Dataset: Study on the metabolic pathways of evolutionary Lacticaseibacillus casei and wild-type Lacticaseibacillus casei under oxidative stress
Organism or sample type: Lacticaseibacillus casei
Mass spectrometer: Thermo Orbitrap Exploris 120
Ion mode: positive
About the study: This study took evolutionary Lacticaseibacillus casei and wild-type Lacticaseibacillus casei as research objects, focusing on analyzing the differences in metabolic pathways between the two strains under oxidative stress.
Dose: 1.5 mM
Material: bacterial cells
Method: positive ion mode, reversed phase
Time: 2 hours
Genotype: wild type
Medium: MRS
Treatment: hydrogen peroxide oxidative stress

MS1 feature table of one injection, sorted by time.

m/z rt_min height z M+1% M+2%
111.0202 1.14 3.5e6 - - -
682.3631 1.14 2.1e6 1 40 -
215.1027 1.14 2.0e6 - - -
114.0550 1.14 1.9e6 - - -
264.6606 1.14 1.4e7 2 32 -
100.0757 1.14 1.3e7 - - -
201.0870 1.14 1.2e7 1 9 -
374.6898 1.14 8.6e6 2 42 -
159.1128 1.14 8.5e6 - - -
110.0200 1.14 7.4e6 - - -
219.1108 1.14 4.6e6 2 28 -
317.2183 1.14 4.2e6 1 21 -
286.1510 1.14 3.7e6 - - -
687.2946 1.14 3.5e6 1 30 -
528.3142 1.14 3.5e6 1 21 -
74.0601 1.14 3.2e6 - - -
408.2340 1.14 2.7e6 - - -
188.1156 1.14 2.4e6 - - -
253.1183 1.14 2.3e6 - - -
260.1605 1.15 1.5e7 1 14 -
290.1712 1.15 6.4e6 1 11 -
358.6825 1.15 3.8e6 2 31 -
237.1346 1.15 3.4e6 2 38 -
230.1384 1.15 2.2e6 - - -
266.1235 1.15 2.1e6 - - -
409.1821 1.15 2.1e6 - - -
393.1796 1.15 2.0e6 - - -
230.1135 1.15 1.2e7 1 9 -
258.1336 1.15 2.7e6 - - -
314.1585 1.15 2.6e6 - - -
248.1491 1.15 2.4e6 - - -
264.1442 1.15 2.1e6 - - -
170.6026 1.15 2.0e6 - - -
332.1817 1.16 5.2e6 - - -
348.1764 1.16 2.5e6 - - -
343.1977 1.16 4.4e6 1 24 -
456.2075 1.16 2.9e6 - - -
316.1369 1.17 2.0e6 - - -
292.1655 1.17 5.0e6 1 24 -
87.0935 1.17 3.5e6 - - -
